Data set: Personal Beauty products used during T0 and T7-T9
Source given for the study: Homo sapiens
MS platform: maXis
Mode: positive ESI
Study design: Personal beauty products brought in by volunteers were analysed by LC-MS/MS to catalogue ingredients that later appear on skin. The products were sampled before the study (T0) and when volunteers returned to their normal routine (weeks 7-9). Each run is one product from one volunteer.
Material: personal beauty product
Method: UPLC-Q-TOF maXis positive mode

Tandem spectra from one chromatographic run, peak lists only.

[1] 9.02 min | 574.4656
555.2574 / 19 | 531.3759 / 19 | 438.8429 / 14 | 438.2975 / 16 | 434.4892 / 19 | 429.3042 / 26 | 428.9500 / 19 | 428.3409 / 32 | 428.3136 / 28 | 427.3072 / 100 | 409.2927 / 27 | 392.2780 / 21 | 391.2845 / 33 | 381.3523 / 18 | 374.2802 / 19 | 366.8148 / 23 | 363.2710 / 17 | 324.2563 / 17 | 322.2440 / 20 | 305.2689 / 15 | 274.1726 / 17 | 265.2492 / 30 | 247.2428 / 20 | 247.0188 / 14 | 226.0256 / 18 | 216.0305 / 14 | 210.0820 / 17 | 181.9415 / 20 | 177.1652 / 16 | 165.1229 / 21 | 153.1204 / 18 | 129.0563 / 25 | 115.9640 / 14 | 111.0839 / 22 | 109.0255 / 17 | 97.1026 / 16

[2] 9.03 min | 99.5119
98.0035 / 67 | 97.0096 / 100 | 89.0022 / 58

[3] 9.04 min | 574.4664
572.4637 / 66 | 571.4516 / 34 | 539.9805 / 38 | 536.9773 / 41 | 526.7214 / 50 | 526.2515 / 42 | 427.2994 / 92 | 411.3033 / 43 | 409.2890 / 100 | 391.3363 / 34 | 391.2836 / 46 | 376.7236 / 46 | 373.2694 / 74 | 359.7410 / 53 | 332.3214 / 46 | 332.2489 / 37 | 319.2659 / 46 | 317.2533 / 46 | 285.8487 / 37 | 265.2499 / 38 | 265.1466 / 40 | 259.2589 / 49 | 238.9129 / 43 | 237.2166 / 42 | 221.1951 / 35 | 208.9110 / 43 | 204.1826 / 61 | 168.1461 / 43 | 159.1166 / 35 | 155.1023 / 46 | 131.0856 / 38 | 127.0430 / 37 | 121.0999 / 42 | 111.1197 / 38 | 97.0968 / 47 | 96.0496 / 65

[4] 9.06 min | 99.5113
98.0087 / 100 | 97.0263 / 10 | 97.0086 / 38 | 89.1072 / 48 | 88.0016 / 37

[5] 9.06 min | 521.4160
521.4151 / 100 | 519.4647 / 7 | 519.3151 / 4 | 519.1883 / 5 | 518.3868 / 18 | 503.3301 / 12 | 483.5646 / 14 | 483.4116 / 9 | 483.1844 / 12 | 436.6927 / 6 | 406.8241 / 5 | 382.6932 / 7 | 382.3238 / 14 | 382.0712 / 10 | 381.3175 / 15 | 373.1283 / 9 | 354.8558 / 13 | 338.1196 / 11 | 320.8682 / 14 | 308.8608 / 14 | 306.7402 / 11 | 284.8211 / 14 | 262.8435 / 14 | 252.8703 / 15 | 249.1012 / 11 | 227.9547 / 14 | 221.1537 / 15 | 216.9286 / 9 | 208.9139 / 12 | 190.9023 / 9 | 188.9039 / 11 | 184.8938 / 13 | 183.2095 / 5 | 168.0378 / 17 | 162.9080 / 17 | 156.9922 / 11

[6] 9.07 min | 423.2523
423.2517 / 100 | 416.2571 / 10 | 408.9481 / 8 | 405.2138 / 18 | 404.2299 / 18 | 397.2338 / 14 | 390.9981 / 10 | 380.3633 / 16 | 378.8217 / 13 | 377.3219 / 13 | 377.1134 / 13 | 361.8178 / 10 | 360.1785 / 11 | 353.6697 / 22 | 352.8327 / 21 | 346.9128 / 19 | 338.8621 / 10 | 337.8236 / 13 | 336.1303 / 17 | 310.8275 / 13 | 308.8398 / 11 | 286.1277 / 13 | 280.2598 / 14 | 260.8715 / 19 | 253.1115 / 18 | 244.8460 / 19 | 242.8530 / 10 | 184.9170 / 14 | 184.7897 / 3 | 161.9629 / 12 | 150.0318 / 18 | 142.9399 / 40

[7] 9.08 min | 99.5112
89.0002 / 80 | 88.0014 / 100 | 74.9379 / 46

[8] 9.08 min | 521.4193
521.4177 / 100 | 506.5999 / 19 | 498.3602 / 26 | 484.3954 / 16 | 482.6774 / 17 | 466.1801 / 20 | 456.7550 / 23 | 438.1852 / 17 | 435.2646 / 19 | 408.8394 / 14 | 390.3063 / 15 | 351.2920 / 17 | 337.8855 / 24 | 337.1770 / 17 | 336.8376 / 26 | 323.2048 / 17 | 321.0533 / 17 | 320.3306 / 17 | 318.8841 / 14 | 291.8322 / 19 | 284.8008 / 13 | 276.8521 / 13 | 260.8939 / 22 | 259.1404 / 19 | 251.2865 / 18 | 226.9502 / 16 | 216.9315 / 23 | 208.9167 / 21 | 191.9104 / 25 | 190.9073 / 28 | 188.9093 / 20 | 178.9062 / 19 | 168.9151 / 21 | 162.0843 / 22 | 158.9661 / 29 | 152.0032 / 13

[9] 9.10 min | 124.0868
124.1384 / 5 | 124.0871 / 100 | 124.0536 / 8 | 124.0344 / 11 | 123.9628 / 7 | 123.0875 / 9

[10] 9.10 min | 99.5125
99.5107 / 100 | 98.0078 / 57 | 97.0086 / 98 | 90.5051 / 53

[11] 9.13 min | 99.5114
98.0078 / 86 | 96.9969 / 86 | 88.0038 / 95 | 84.9934 / 100 | 82.9367 / 82

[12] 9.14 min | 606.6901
606.6870 / 100 | 604.4392 / 13 | 603.5842 / 16 | 603.5109 / 13 | 603.4209 / 17 | 602.3832 / 18 | 586.3123 / 16 | 564.7087 / 11 | 564.1987 / 14 | 539.4407 / 13 | 535.6649 / 13 | 529.2564 / 15 | 472.7490 / 16 | 455.3456 / 15 | 441.3036 / 11 | 438.3559 / 12 | 437.4158 / 12 | 437.3544 / 22 | 419.1987 / 12 | 354.4027 / 19 | 352.7953 / 12 | 339.1585 / 11 | 326.2104 / 17 | 321.2172 / 13 | 298.3460 / 16 | 273.9193 / 13 | 243.8453 / 13 | 228.9011 / 15 | 215.0062 / 13 | 203.1639 / 15 | 181.0711 / 17 | 180.8758 / 12 | 171.1393 / 16 | 168.0404 / 14 | 115.1114 / 28 | 98.1043 / 18

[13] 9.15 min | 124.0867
124.0862 / 100 | 95.0546 / 3

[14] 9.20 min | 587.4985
587.4994 / 100 | 585.5007 / 9 | 585.4288 / 9 | 585.3685 / 10 | 584.4838 / 12 | 584.4310 / 6 | 579.8885 / 13 | 579.3955 / 10 | 573.5341 / 15 | 553.4175 / 5 | 527.3504 / 10 | 523.1860 / 10 | 468.7198 / 9 | 446.7048 / 16 | 441.2864 / 5 | 433.1970 / 12 | 423.2621 / 12 | 414.7774 / 7 | 370.8157 / 10 | 355.1587 / 8 | 330.8258 / 10 | 324.2848 / 16 | 311.1180 / 3 | 303.2332 / 13 | 285.8214 / 10 | 284.8106 / 7 | 274.8872 / 14 | 248.8624 / 6 | 226.9470 / 4 | 205.1037 / 12 | 182.8945 / 13 | 178.1163 / 10 | 133.0846 / 15 | 90.9746 / 11 | 80.9427 / 15

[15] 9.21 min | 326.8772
325.2772 / 33 | 306.1760 / 24 | 304.9076 / 23 | 296.6880 / 37 | 292.9979 / 33 | 279.9081 / 34 | 262.8947 / 28 | 261.8952 / 77 | 251.9296 / 29 | 248.9879 / 46 | 243.8865 / 43 | 233.9027 / 49 | 217.7578 / 16 | 217.1246 / 16 | 215.8901 / 21 | 207.1358 / 36 | 185.8910 / 47 | 177.0196 / 53 | 163.9600 / 46 | 162.9078 / 44 | 158.9624 / 100 | 145.8556 / 41 | 133.0020 / 15 | 123.9428 / 20 | 116.9766 / 46 | 90.9745 / 41

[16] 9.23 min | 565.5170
562.8392 / 41 | 550.0324 / 33 | 536.6221 / 32 | 483.1664 / 31 | 449.6575 / 32 | 377.2405 / 43 | 375.9018 / 48 | 369.8022 / 30 | 282.2667 / 40 | 263.2413 / 100 | 222.2309 / 30 | 221.2777 / 30 | 221.2245 / 36 | 214.0016 / 34 | 211.1783 / 33 | 199.1651 / 40 | 198.1569 / 43 | 195.1183 / 36 | 190.9036 / 40 | 189.1661 / 65 | 185.1546 / 35 | 184.8923 / 36 | 181.1566 / 62 | 169.1222 / 39 | 165.1255 / 30 | 151.1514 / 33 | 149.1352 / 38 | 147.1141 / 29 | 129.0924 / 37 | 120.0868 / 31 | 111.1161 / 37 | 111.0818 / 30 | 109.1002 / 30 | 97.1065 / 31 | 95.0836 / 40 | 83.0834 / 36

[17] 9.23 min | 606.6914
606.6887 / 100 | 604.4144 / 20 | 603.4715 / 15 | 603.4011 / 13 | 592.5671 / 20 | 586.8849 / 13 | 572.0690 / 14 | 551.1473 / 11 | 550.2703 / 19 | 545.3845 / 16 | 530.6794 / 15 | 527.3461 / 13 | 520.1124 / 17 | 488.6969 / 15 | 467.1505 / 14 | 437.3589 / 24 | 423.2459 / 11 | 356.7643 / 15 | 355.4100 / 14 | 343.1423 / 25 | 328.8078 / 11 | 326.8892 / 21 | 326.2030 / 12 | 325.2126 / 14 | 300.8529 / 18 | 299.3548 / 12 | 284.8128 / 14 | 270.9758 / 13 | 269.7206 / 13 | 234.1765 / 13 | 226.1841 / 22 | 217.0632 / 13 | 199.0534 / 13 | 190.9009 / 13 | 181.9522 / 11 | 145.0573 / 20

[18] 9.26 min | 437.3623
437.3616 / 100 | 435.3022 / 10 | 421.3793 / 19 | 410.8882 / 17 | 405.3659 / 16 | 396.2280 / 23 | 391.3481 / 19 | 359.2246 / 11 | 328.9415 / 7 | 323.9202 / 14 | 261.9708 / 12 | 212.9880 / 21 | 211.0428 / 17 | 209.0835 / 23 | 184.8843 / 19 | 104.0073 / 17

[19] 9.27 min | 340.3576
340.3571 / 100 | 338.1052 / 4 | 322.3230 / 4 | 299.1042 / 2 | 298.9082 / 7 | 297.3361 / 5 | 294.8970 / 4 | 294.1668 / 4 | 267.1706 / 2 | 240.2670 / 5 | 229.0397 / 3 | 208.0500 / 7 | 192.8950 / 6 | 168.0379 / 6 | 167.1423 / 6 | 159.1092 / 6 | 118.9655 / 6 | 102.0941 / 7 | 85.0980 / 9

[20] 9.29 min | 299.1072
299.1088 / 100 | 297.2397 / 32 | 256.9149 / 25 | 252.8745 / 31 | 251.8639 / 34 | 210.8639 / 21 | 200.8754 / 16 | 193.9983 / 26 | 184.8809 / 26 | 168.9774 / 20 | 166.9779 / 24 | 162.9056 / 28 | 158.9588 / 32 | 127.9702 / 26 | 107.9634 / 26

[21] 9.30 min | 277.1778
242.8439 / 40 | 233.1301 / 62 | 212.9476 / 45 | 212.8808 / 36 | 190.9974 / 60 | 190.0041 / 76 | 187.9953 / 42 | 184.8899 / 59 | 174.1014 / 51 | 170.9575 / 100 | 90.9729 / 26

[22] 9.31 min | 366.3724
366.3701 / 64 | 331.1879 / 85 | 322.1193 / 51 | 320.8610 / 33 | 317.8625 / 54 | 303.1539 / 70 | 299.1098 / 52 | 297.8674 / 46 | 265.2468 / 70 | 254.8793 / 82 | 253.1019 / 100 | 252.8868 / 76 | 242.8467 / 85 | 211.1207 / 78 | 198.8628 / 100 | 191.0054 / 81 | 184.8870 / 66 | 152.0988 / 48 | 147.0105 / 75 | 97.0967 / 31 | 96.9557 / 45

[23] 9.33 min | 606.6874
606.6904 / 100 | 604.4587 / 6 | 604.4129 / 14 | 603.4243 / 11 | 601.1299 / 11 | 587.4102 / 11 | 565.3372 / 6 | 563.0659 / 4 | 539.4344 / 15 | 500.8131 / 8 | 496.2677 / 7 | 472.7014 / 7 | 465.1505 / 7 | 441.2910 / 5 | 440.9987 / 9 | 440.6899 / 7 | 440.2309 / 8 | 418.1491 / 6 | 410.7308 / 7 | 400.8156 / 6 | 367.6836 / 9 | 355.4251 / 7 | 354.4064 / 7 | 353.8116 / 10 | 342.9068 / 9 | 340.8447 / 5 | 329.2371 / 6 | 317.2886 / 6 | 310.3088 / 6 | 306.8933 / 5 | 298.3514 / 7 | 245.2318 / 4 | 210.9098 / 5 | 190.9065 / 9 | 184.8897 / 9 | 99.1170 / 11

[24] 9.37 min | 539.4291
539.4265 / 100 | 537.5392 / 11 | 537.4885 / 12 | 537.4060 / 15 | 537.3180 / 15 | 523.4003 / 12 | 509.8223 / 22 | 503.1025 / 18 | 494.4095 / 15 | 491.6990 / 17 | 479.4160 / 11 | 469.3705 / 11 | 457.3501 / 11 | 444.7306 / 10 | 441.2577 / 20 | 409.8530 / 23 | 403.8781 / 12 | 400.8156 / 13 | 374.8967 / 12 | 372.1611 / 13 | 371.8812 / 17 | 353.1015 / 12 | 348.1283 / 15 | 330.8479 / 15 | 329.2443 / 18 | 286.8174 / 11 | 282.2869 / 19 | 274.8611 / 13 | 270.3153 / 15 | 256.3159 / 15 | 247.2408 / 18 | 226.9502 / 16 | 222.9073 / 21 | 184.9248 / 20 | 175.0153 / 13 | 82.9458 / 10

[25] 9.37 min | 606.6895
606.6879 / 100 | 603.2814 / 10 | 561.4385 / 10 | 561.4019 / 8 | 539.4290 / 21 | 537.3641 / 13 | 476.7904 / 9 | 460.3267 / 13 | 459.7894 / 21 | 410.7550 / 11 | 397.3763 / 15 | 372.8249 / 16 | 352.7990 / 14 | 335.0667 / 15 | 326.3648 / 12 | 325.0876 / 18 | 324.9764 / 24 | 298.1523 / 10 | 290.8617 / 13 | 284.8311 / 10 | 282.2468 / 9 | 281.2390 / 14 | 268.8497 / 14 | 256.0073 / 12 | 245.2287 / 18 | 226.9562 / 11 | 221.1861 / 11 | 213.8912 / 11 | 199.0591 / 11 | 191.8994 / 19 | 185.8831 / 11 | 184.8908 / 18 | 175.1363 / 14 | 163.1542 / 19 | 137.1285 / 17 | 97.1065 / 9

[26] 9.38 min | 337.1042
337.1046 / 100 | 321.3206 / 39 | 319.2854 / 16 | 312.2379 / 21 | 310.1548 / 43 | 257.0963 / 28 | 226.9472 / 21 | 223.2042 / 30 | 222.9073 / 35 | 200.0420 / 46 | 126.9735 / 33 | 116.9724 / 23

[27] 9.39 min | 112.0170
110.0117 / 86 | 109.0191 / 84 | 100.9603 / 91 | 98.0039 / 17 | 97.0145 / 100 | 76.1041 / 76

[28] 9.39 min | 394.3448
394.3473 / 100 | 392.8319 / 6 | 392.7137 / 5 | 391.0726 / 2 | 378.3304 / 5 | 372.2148 / 5 | 355.1891 / 4 | 351.2026 / 4 | 347.0942 / 7 | 329.1505 / 4 | 329.0351 / 3 | 324.2457 / 3 | 323.2587 / 11 | 322.2906 / 3 | 322.2544 / 6 | 315.1427 / 7 | 308.2531 / 5 | 281.2090 / 4 | 272.1061 / 7 | 271.2018 / 4 | 252.1697 / 3 | 251.1573 / 4 | 250.1533 / 4 | 238.8544 / 8 | 237.8967 / 6 | 226.9553 / 4 | 226.2529 / 5 | 225.8703 / 4 | 210.1253 / 4 | 203.0166 / 8 | 190.9021 / 6 | 184.8843 / 7 | 158.9661 / 6 | 116.8821 / 3 | 113.1130 / 7 | 90.9787 / 7

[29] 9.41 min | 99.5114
99.5114 / 100

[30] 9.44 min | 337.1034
337.1081 / 100 | 335.1143 / 37 | 326.9256 / 41 | 319.2856 / 23 | 313.1205 / 29 | 312.8532 / 48 | 277.0575 / 55 | 226.9504 / 52 | 190.8995 / 47 | 188.9696 / 42 | 175.0154 / 18 | 97.1027 / 48 | 82.9459 / 43 | 81.0699 / 59
